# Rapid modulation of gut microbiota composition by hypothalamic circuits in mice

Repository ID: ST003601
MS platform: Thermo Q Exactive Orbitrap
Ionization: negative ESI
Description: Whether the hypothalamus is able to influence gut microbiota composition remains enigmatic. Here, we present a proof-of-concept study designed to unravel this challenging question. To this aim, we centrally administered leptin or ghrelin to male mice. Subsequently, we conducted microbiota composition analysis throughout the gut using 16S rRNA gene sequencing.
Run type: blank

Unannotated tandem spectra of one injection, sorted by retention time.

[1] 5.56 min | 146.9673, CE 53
61.9884 100

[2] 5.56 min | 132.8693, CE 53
132.8694 100; 68.9959 87; 112.9873 15; 91.9917 8; 115.9229 5;
99.9271 4

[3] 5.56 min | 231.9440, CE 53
61.9884 100; 99.9270 27; 146.9675 6; 193.9352 4

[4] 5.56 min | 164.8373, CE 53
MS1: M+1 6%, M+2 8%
164.8380 100; 61.9885 49; 91.9899 21; 111.1062 16; 88.8796 16;
123.1560 15; 58.9299 13; 50.9935 12

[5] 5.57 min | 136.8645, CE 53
136.8642 100; 99.9270 39; 65.9987 28; 93.0357 18; 77.9462 10

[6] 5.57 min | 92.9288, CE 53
65.0146 100; 65.9987 52; 92.9291 45; 64.0067 36; 69.0521 15;
66.0099 14

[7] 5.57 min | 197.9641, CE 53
61.9884 100; 68.9961 31; 162.8405 30; 160.8436 12; 117.0614 7

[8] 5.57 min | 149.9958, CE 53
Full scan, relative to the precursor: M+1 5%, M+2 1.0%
91.9920 100; 116.2064 53; 69.1561 49; 56.3700 45; 63.3513 42;
63.0557 40

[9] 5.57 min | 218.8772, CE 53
61.9884 100; 68.9959 28; 91.9914 13; 154.9495 12; 115.0570 5;
63.9928 5

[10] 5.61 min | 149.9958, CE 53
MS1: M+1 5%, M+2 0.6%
149.9959 100; 106.0060 46; 91.9930 27; 91.9882 14

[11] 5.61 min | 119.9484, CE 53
61.9885 100

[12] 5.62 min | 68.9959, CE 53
51.1925 100; 55.2430 97; 56.8328 85; 50.6071 78

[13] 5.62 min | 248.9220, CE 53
99.9271 100; 61.9884 27; 91.9919 11; 115.9229 7; 82.9448 6;
100.9347 6; 70.9796 6

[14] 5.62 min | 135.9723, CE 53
61.9884 100; 135.9724 31; 100.9273 10; 79.9578 8; 65.0148 7;
79.9532 6; 77.9790 6; 91.9922 6; 78.0432 6

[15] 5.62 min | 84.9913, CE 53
84.9912 100; 81.8023 14

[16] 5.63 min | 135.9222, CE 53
61.9883 100; 65.9989 10; 100.9276 10; 50.9055 10; 65.0148 9;
116.8867 9

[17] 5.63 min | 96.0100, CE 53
68.0142 100; 50.0034 66; 96.0101 45; 69.0850 10; 79.0836 10

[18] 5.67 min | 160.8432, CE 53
160.8435 100; 116.9297 7; 99.9267 7; 140.1374 6; 91.9906 6

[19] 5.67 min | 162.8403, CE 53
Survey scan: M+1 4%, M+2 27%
61.9883 100; 162.8406 42; 118.9937 3

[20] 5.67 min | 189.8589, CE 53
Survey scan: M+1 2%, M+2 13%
61.9885 100; 143.8667 53; 161.8773 37; 189.8594 4

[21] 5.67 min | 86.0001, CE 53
86.0003 100; 56.8907 4; 65.9864 3; 70.0253 3

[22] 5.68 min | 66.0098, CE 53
66.0098 100

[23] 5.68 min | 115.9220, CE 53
99.9269 100; 91.9927 35; 115.9226 33; 56.8938 25

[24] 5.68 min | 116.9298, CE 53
100.9270 100; 66.0097 9; 91.9910 8; 71.1186 6; 77.1733 6;
58.7486 6; 58.4695 5

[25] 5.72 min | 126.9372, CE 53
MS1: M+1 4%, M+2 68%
82.9466 100; 59.0139 8; 118.5473 7; 106.2310 7; 66.4826 6;
90.8142 6; 71.5406 6; 68.6846 5

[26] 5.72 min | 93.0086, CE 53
65.0146 100; 93.0103 97; 65.9987 32; 64.0067 27

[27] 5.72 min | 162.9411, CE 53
61.9884 100; 118.9944 8; 91.9923 5

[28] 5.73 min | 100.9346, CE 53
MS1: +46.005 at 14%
100.9350 100; 95.0327 22; 68.0290 19

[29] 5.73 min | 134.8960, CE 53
134.8962 100; 99.9270 86; 69.8826 8

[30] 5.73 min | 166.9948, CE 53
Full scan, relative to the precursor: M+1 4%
68.9959 100; 132.8692 38; 91.9935 19; 91.9886 15
